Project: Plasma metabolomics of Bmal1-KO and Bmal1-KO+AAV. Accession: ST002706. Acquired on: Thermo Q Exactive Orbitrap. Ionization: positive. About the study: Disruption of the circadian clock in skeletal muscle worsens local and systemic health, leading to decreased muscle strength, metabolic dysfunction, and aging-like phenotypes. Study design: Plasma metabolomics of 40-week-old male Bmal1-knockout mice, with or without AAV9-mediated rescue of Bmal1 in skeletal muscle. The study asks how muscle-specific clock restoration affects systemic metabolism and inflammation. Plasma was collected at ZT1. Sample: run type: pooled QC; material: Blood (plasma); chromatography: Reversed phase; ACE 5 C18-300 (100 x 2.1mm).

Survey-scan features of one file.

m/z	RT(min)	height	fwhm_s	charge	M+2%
107.951	5.32	8.0e4	200	-	-
216.066	5.32	2.9e4	7	-	-
84.960	5.33	2.0e5	193	-	-
83.022	5.33	1.8e5	133	-	-
102.970	5.33	1.5e5	181	-	-
105.003	5.33	1.3e5	181	-	-
125.961	5.33	4.4e4	38	-	-
102.034	5.33	3.7e4	1	-	-
239.161	5.39	8.3e4	225	-	-
158.972	5.39	7.2e4	14	-	-
213.922	5.39	6.4e4	191	-	-
226.954	5.39	5.8e4	218	-	-
231.933	5.39	5.1e4	127	-	-
142.962	5.39	2.2e4	7	-	-
193.120	5.39	2.1e4	189	-	-
159.963	5.41	3.1e4	3	-	-
353.124	5.46	1.6e5	9	-	-
227.113	5.46	5.5e4	8	-	-
354.127	5.48	2.9e4	9	-	-
159.963	5.49	3.4e4	4	-	-
166.986	5.50	2.5e4	73	-	-
88.525	5.55	4.9e4	14	-	-
91.028	5.55	2.7e4	6	-	-
129.052	5.57	1.2e5	219	-	-
158.972	5.69	4.7e4	2	-	-
159.963	5.69	3.3e4	11	-	-
236.094	5.74	2.6e4	6	-	-
102.034	5.75	7.3e4	1	-	-
88.525	5.75	5.2e4	27	-	-
111.039	5.75	4.2e4	2	-	-
252.089	5.79	6.9e4	6	1	-
254.948	5.80	5.4e4	208	-	-
223.988	5.86	7.0e4	274	-	-
174.976	5.88	3.6e4	217	-	-
222.112	5.88	3.5e4	10	-	-
150.014	5.94	5.9e4	84	-	-
148.018	5.97	1.2e5	258	-	-
116.107	5.98	4.5e4	9	-	-
90.055	6.00	2.8e4	29	-	-
225.131	6.02	3.5e4	7	-	-
174.112	6.02	2.8e4	9	-	-
202.180	6.13	7.3e4	3	1	-
252.089	6.13	3.3e4	2	-	-
146.981	6.14	4.7e4	259	-	-
240.122	6.15	2.8e4	19	-	-
170.117	6.18	3.9e4	9	-	-
302.114	6.19	1.3e5	2	1	-
318.087	6.19	2.1e4	2	-	-
280.132	6.19	5.2e4	2	-	-
345.158	6.21	4.5e4	2	1	-
367.140	6.22	2.2e5	3	1	-
241.129	6.22	2.2e5	2	1	-
484.219	6.22	5.4e4	2	1	-
383.114	6.22	3.4e4	3	-	-
173.083	6.22	2.7e4	2	-	-
110.020	6.25	9.8e4	10	-	-
89.507	6.33	2.4e4	16	-	-
73.532	6.35	3.4e4	11	-	-
87.004	6.35	3.0e4	19	-	-
227.982	6.35	2.5e4	2	-	-
163.126	6.35	2.3e4	2	-	-
152.036	6.35	2.2e4	3	-	-
162.998	6.35	1.4e5	68	-	-
173.078	6.35	7.5e4	14	-	-
198.000	6.35	5.4e4	70	-	-
195.993	6.35	5.2e4	58	-	-
151.096	6.35	4.6e4	10	-	-
185.153	6.35	4.1e4	241	-	-
173.030	6.35	2.6e4	3	-	-
172.996	6.35	2.4e4	2	-	-
178.990	6.35	2.2e4	9	-	-
196.154	6.36	2.6e4	3	-	-
125.071	6.36	2.2e4	9	-	-
198.112	6.36	2.1e4	8	-	-
141.063	6.36	2.1e4	2	-	-
169.997	6.36	3.1e4	6	-	-
297.056	6.36	2.2e4	2	-	-
92.523	6.36	2.4e4	4	-	-
139.038	6.37	4.8e4	192	-	-
159.963	6.37	4.1e4	72	-	-
256.058	6.37	3.7e4	3	-	-
208.943	6.37	3.6e4	6	-	-
77.039	6.37	2.7e4	1	-	-
81.521	6.37	6.8e4	7	-	-
329.004	6.37	4.2e4	318	-	-
117.960	6.37	3.2e4	16	-	-
154.095	6.37	3.0e4	1	-	-
150.063	6.37	2.8e4	4	-	-
122.087	6.37	2.4e4	2	-	-
196.096	6.37	2.3e4	1	-	-
257.146	6.38	1.4e5	5	-	-
99.014	6.38	4.5e4	21	-	-
82.014	6.38	2.6e4	9	-	-
154.076	6.38	2.4e4	2	-	-
137.069	6.38	2.1e5	3	-	-
188.068	6.38	1.5e5	2	1	-
173.103	6.38	1.4e5	3	-	-
131.049	6.38	1.2e5	3	1	-
103.054	6.38	1.0e5	3	-	-
210.061	6.38	3.3e4	1	-	-
79.520	6.38	3.2e4	3	-	-
159.006	6.38	2.6e4	6	-	-
207.985	6.38	2.4e4	60	-	-
113.964	6.38	2.0e5	81	-	-
119.090	6.38	1.2e5	167	-	-
167.083	6.38	7.8e4	3	-	-
216.070	6.38	7.6e4	3	-	-
102.013	6.38	7.5e4	9	-	-
113.069	6.38	7.0e4	3	-	-
154.967	6.38	6.9e4	14	-	-
170.100	6.38	6.8e4	3	-	-
91.028	6.38	6.1e4	11	-	-
127.098	6.38	5.4e4	3	-	-
97.074	6.38	5.1e4	2	-	-
91.543	6.38	4.6e4	68	-	-
132.003	6.38	4.5e4	9	-	-
112.956	6.38	4.2e4	1	-	-
143.070	6.38	3.2e4	98	-	-
210.050	6.38	3.0e4	3	-	-
217.158	6.38	2.9e4	7	-	-
110.082	6.38	2.6e4	1	-	-
124.094	6.38	2.4e4	2	-	-
85.074	6.38	2.2e4	3	-	-
70.013	6.39	1.1e5	4	-	-
262.164	6.39	4.1e4	85	-	-
119.082	6.39	3.7e4	8	-	-
126.972	6.39	2.8e4	79	-	-
71.030	6.39	3.1e4	3	-	-
436.341	6.39	3.0e4	2	-	-
122.019	6.39	7.1e4	91	-	-
115.964	6.39	6.8e4	60	-	-
128.971	6.39	5.4e4	50	-	-
96.961	6.39	2.2e4	3	-	-
193.084	6.39	2.1e4	3	-	-
153.033	6.40	2.4e4	43	-	-
100.510	6.40	1.3e5	109	-	-
182.117	6.40	5.2e4	9	-	-
102.128	6.41	9.5e4	8	-	-
83.536	6.41	9.2e4	115	-	-
140.951	6.41	3.5e4	56	-	-
158.040	6.41	3.3e4	8	-	-
122.547	6.44	1.3e5	2	-	-
133.032	6.44	9.4e4	3	-	-
101.071	6.44	6.3e4	72	-	-
94.546	6.44	4.2e4	3	-	-
100.076	6.44	3.6e4	118	-	-
73.029	6.44	3.0e4	3	-	-
83.022	6.44	2.8e4	7	-	-
91.055	6.44	1.0e5	76	1	-
255.071	6.44	9.6e4	2	1	-
108.518	6.48	1.2e5	39	-	-
88.525	6.50	2.5e4	13	-	-
176.013	6.52	9.0e4	79	-	-
83.038	6.52	6.9e4	20	-	-
254.948	6.52	3.0e4	38	-	-
168.102	6.52	2.3e4	8	-	-
246.055	6.53	4.8e4	2	-	-
180.138	6.55	3.7e4	10	-	-
171.034	6.55	2.1e4	4	-	-
306.134	6.57	3.0e4	3	-	-
212.131	6.57	1.5e5	2	1	-
205.029	6.57	1.4e5	3	1	9
184.099	6.58	2.3e4	2	-	-
123.080	6.59	2.2e5	12	-	-
212.110	6.59	1.1e5	3	1	-
210.098	6.59	5.3e4	3	1	-
199.029	6.61	3.7e4	1	-	-
131.974	6.65	3.6e4	70	-	-
166.122	6.66	8.8e4	12	-	-
99.014	6.68	4.1e4	33	-	-
101.528	6.70	3.5e4	38	-	-
220.100	6.73	1.5e5	2	1	-
242.081	6.73	7.7e4	2	-	-
83.038	6.73	5.9e4	20	-	-
212.149	6.73	2.9e4	3	-	-
233.078	6.73	2.3e4	16	-	-
204.966	6.74	4.0e4	39	-	-
122.547	6.76	4.7e4	1	-	-
134.045	6.76	4.3e4	3	-	-
224.110	6.76	1.2e5	3	1	-
219.098	6.77	1.0e5	2	-	-
208.100	6.78	1.2e5	3	1	-
246.055	6.78	3.7e4	2	-	-
122.547	6.79	1.5e5	1	-	-
81.521	6.79	8.9e4	27	-	-
94.546	6.79	6.1e4	1	-	-
73.532	6.79	5.0e4	5	-	-
108.978	6.79	1.2e5	3	-	-
266.105	6.80	2.2e5	3	1	4
90.967	6.80	1.3e5	3	-	-
238.971	6.80	2.1e4	3	-	-
248.957	6.80	5.2e4	3	-	-
247.166	6.87	2.3e5	9	-	-
248.170	6.88	3.0e4	8	-	-
266.105	6.88	2.5e4	3	-	-
108.537	6.89	2.2e4	35	-	-
169.977	6.90	3.9e4	49	-	-
269.062	6.91	5.3e4	2	-	-
136.043	6.91	2.8e4	2	-	-
240.105	6.92	9.0e4	2	1	-
122.547	6.92	7.5e4	1	-	-
238.093	6.92	3.2e4	2	-	-
236.127	6.93	2.4e4	11	-	-
381.119	6.94	7.5e4	2	1	-
152.128	6.95	3.0e4	3	-	-
180.159	6.95	8.4e4	3	-	-
210.112	6.97	1.1e5	12	1	-
109.515	6.99	5.3e4	64	-	-
224.110	7.01	1.1e5	3	-	-
222.112	7.01	3.3e4	10	-	-
226.107	7.01	2.6e4	8	-	-
133.503	7.05	1.2e5	4	-	-
134.501	7.05	5.8e4	4	-	-
221.005	7.05	5.0e4	3	-	-
252.967	7.05	4.5e4	5	-	-
97.991	7.05	3.3e4	4	-	-
170.015	7.05	2.1e5	3	2	-
253.005	7.05	9.1e4	4	-	-
125.018	7.05	7.9e4	3	-	-
385.029	7.05	6.6e4	3	-	-
316.998	7.05	6.4e4	3	-	-
193.969	7.05	5.6e4	4	-	-
117.526	7.05	4.7e4	3	-	-
251.034	7.05	3.5e4	3	-	-
279.988	7.05	2.8e4	2	-	-
202.985	7.05	2.6e4	4	-	-
289.003	7.05	2.3e4	2	-	-
206.999	7.05	2.1e4	2	-	-
219.017	7.05	2.2e5	4	1	14
325.993	7.05	1.3e5	3	-	-
113.009	7.05	1.3e5	4	-	-
85.011	7.05	8.9e4	3	-	-
77.006	7.05	8.5e4	3	-	-
206.961	7.05	7.7e4	3	-	-
125.515	7.05	5.6e4	3	-	-
186.974	7.05	5.0e4	3	-	-
247.963	7.05	4.5e4	4	-	-
123.497	7.05	4.5e4	3	-	-
117.029	7.05	4.4e4	3	-	-
245.987	7.05	4.0e4	4	-	-
297.998	7.05	3.7e4	2	-	-
100.025	7.05	3.0e4	42	-	-
126.513	7.05	2.4e4	3	-	-
219.968	7.05	2.4e4	4	-	-
204.992	7.05	2.2e4	2	-	-
178.967	7.05	2.2e4	2	-	-
189.019	7.06	1.4e5	2	-	-
193.010	7.06	9.6e4	4	-	-
325.034	7.06	4.2e4	3	-	-
214.990	7.06	3.8e4	3	-	-
104.004	7.06	3.3e4	2	-	-
351.992	7.06	3.2e4	3	-	-
204.961	7.06	3.1e4	3	-	-
165.016	7.06	3.0e4	3	-	-
134.024	7.06	2.7e4	3	-	-
263.974	7.06	2.2e4	3	-	-
115.512	7.06	9.5e4	3	-	-
128.036	7.06	7.6e4	3	-	-
132.503	7.06	5.4e4	3	-	-
222.972	7.06	5.0e4	4	-	-
276.021	7.06	4.3e4	4	-	-
145.030	7.06	2.9e4	3	-	-
146.009	7.06	2.9e4	2	-	-
107.523	7.06	2.8e4	2	-	-
171.013	7.06	2.3e4	2	-	-
145.011	7.06	6.4e4	3	-	-
136.526	7.06	3.3e4	4	-	-
208.957	7.06	3.2e4	4	-	-
254.962	7.06	2.3e4	3	-	-
89.507	7.07	3.8e4	41	-	-
374.999	7.07	2.2e4	3	-	-
122.014	7.07	5.2e4	4	-	-
239.930	7.07	2.7e4	5	-	-
302.981	7.08	2.3e4	5	-	-
97.515	7.08	4.6e4	102	-	-
167.037	7.09	1.0e5	17	-	-
184.078	7.09	7.6e4	2	-	-
227.982	7.09	4.7e4	1	-	-
122.096	7.09	3.4e4	9	-	-
197.992	7.09	3.4e4	1	-	-
165.113	7.09	2.9e4	5	-	-
200.991	7.09	2.7e4	1	-	-
140.107	7.09	2.5e4	9	-	-
157.158	7.09	2.5e4	16	-	-
100.025	7.09	2.3e4	18	-	-
206.060	7.09	6.6e4	2	-	-
395.135	7.10	2.4e4	3	-	-
143.959	7.13	2.4e4	41	-	-
81.521	7.13	9.6e4	2	-	-
74.061	7.13	3.2e4	40	-	-
83.038	7.14	6.2e4	22	-	-
102.092	7.14	5.4e4	125	-	-
131.533	7.14	3.6e4	2	-	-
181.072	7.14	2.8e4	2	-	-
104.031	7.14	2.4e4	2	-	-
186.980	7.14	3.7e4	44	-	-
174.976	7.14	2.3e4	27	-	-
139.982	7.15	6.4e4	45	-	-
134.045	7.16	3.9e4	2	-	-
130.065	7.16	8.5e4	7	-	-
122.547	7.16	6.6e4	1	-	-
146.981	7.16	3.2e4	44	-	-
226.953	7.17	2.9e4	27	-	-
161.969	7.18	2.6e4	43	-	-
81.521	7.19	8.6e4	5	-	-
136.021	7.19	5.4e4	43	-	-
94.065	7.19	2.6e4	21	-	-
72.081	7.19	2.4e4	44	-	-
131.533	7.19	2.2e4	2	-	-
176.013	7.19	6.2e4	45	-	-
208.133	7.19	5.9e4	5	1	-
101.528	7.19	3.4e4	43	-	-
236.127	7.20	2.7e4	9	-	-
204.966	7.21	2.9e4	43	-	-
230.139	7.22	4.0e4	8	-	-
284.206	7.22	1.4e5	3	1	-
256.175	7.23	1.4e5	3	1	-
115.095	7.23	2.9e4	37	-	-
136.073	7.23	2.4e4	4	-	-
122.547	7.24	8.0e4	1	-	-
81.521	7.24	7.3e4	3	-	-
198.000	7.25	3.7e4	27	-	-
114.971	7.28	2.2e4	44	-	-
254.948	7.28	2.1e4	21	-	-
150.014	7.30	4.2e4	45	-	-
131.533	7.34	3.3e4	1	-	-
298.185	7.36	2.5e4	4	-	-
275.109	7.36	5.3e4	4	-	-
253.127	7.36	3.2e4	3	-	-
108.537	7.37	2.1e4	19	-	-
146.961	7.38	2.9e4	44	-	-
88.076	7.39	2.3e5	85	-	-
95.044	7.39	1.1e5	1	-	-
81.521	7.39	1.0e5	15	-	-
94.546	7.39	9.0e4	1	-	-
102.536	7.39	8.5e4	2	-	-
73.532	7.39	5.3e4	6	-	-
111.541	7.39	4.4e4	37	-	-
131.533	7.39	4.1e4	1	-	-
86.060	7.39	3.4e4	84	-	-
90.977	7.39	3.1e4	68	-	-
236.938	7.39	2.6e4	26	-	-
104.031	7.39	2.4e4	5	-	-
229.141	7.40	2.8e4	11	-	-
117.102	7.41	3.0e4	4	-	-
74.097	7.41	3.9e4	5	-	-
196.600	7.41	2.2e4	2	-	-
194.117	7.43	1.6e5	6	-	-
244.061	7.43	2.1e4	2	-	-
222.079	7.44	2.5e4	2	-	-
177.014	7.45	9.7e4	2	2	-
279.053	7.45	1.5e5	2	1	-
188.522	7.45	1.1e5	2	2	-
349.974	7.45	9.1e4	2	1	-
297.063	7.45	6.1e4	2	-	-
341.027	7.45	5.5e4	3	-	-
87.027	7.45	5.4e4	3	-	-
335.020	7.45	5.2e4	2	-	-
277.990	7.45	3.8e4	2	-	-
272.007	7.45	3.2e4	2	-	-
261.042	7.45	2.6e4	2	-	-
381.015	7.45	2.6e4	2	-	-
257.146	7.46	6.9e4	3	-	-
199.127	7.46	6.7e4	4	2	-
89.071	7.47	2.3e4	41	-	-
225.109	7.48	3.4e4	14	-	-
80.050	7.49	2.6e4	44	-	-
131.533	7.49	2.5e4	1	-	-
98.014	7.50	5.9e4	111	-	-
206.135	7.50	3.3e4	4	2	-
305.156	7.51	1.8e5	2	1	-
328.232	7.51	7.6e4	2	1	-
198.120	7.53	9.1e4	9	2	-
185.000	7.53	3.4e4	3	-	-
170.024	7.53	2.3e4	2	-	-
236.127	7.53	2.2e4	4	-	-
178.011	7.53	2.1e4	2	-	-
335.019	7.53	2.3e5	2	1	12
169.025	7.53	1.2e5	2	2	-
261.042	7.53	7.6e4	2	-	-
341.027	7.53	7.5e4	3	-	-
615.099	7.53	6.4e4	2	1	-
342.120	7.53	6.3e4	1	-	-
219.049	7.53	5.9e4	3	-	-
367.026	7.53	4.8e4	3	-	-
321.021	7.53	4.8e4	3	-	-
186.019	7.53	4.4e4	3	-	-
168.008	7.53	4.3e4	3	-	-
316.036	7.53	4.3e4	2	-	-
186.000	7.53	3.2e4	2	-	-
436.341	7.53	3.1e4	7	-	-
617.077	7.53	2.8e4	2	-	-
186.998	7.53	2.1e4	2	-	-
87.027	7.54	1.3e5	3	-	-
268.084	7.54	9.9e4	3	-	-
180.533	7.54	9.1e4	3	2	-
289.013	7.54	6.9e4	2	-	-
259.979	7.54	6.3e4	3	-	-
646.030	7.54	5.8e4	2	1	-
296.115	7.54	5.0e4	2	-	-
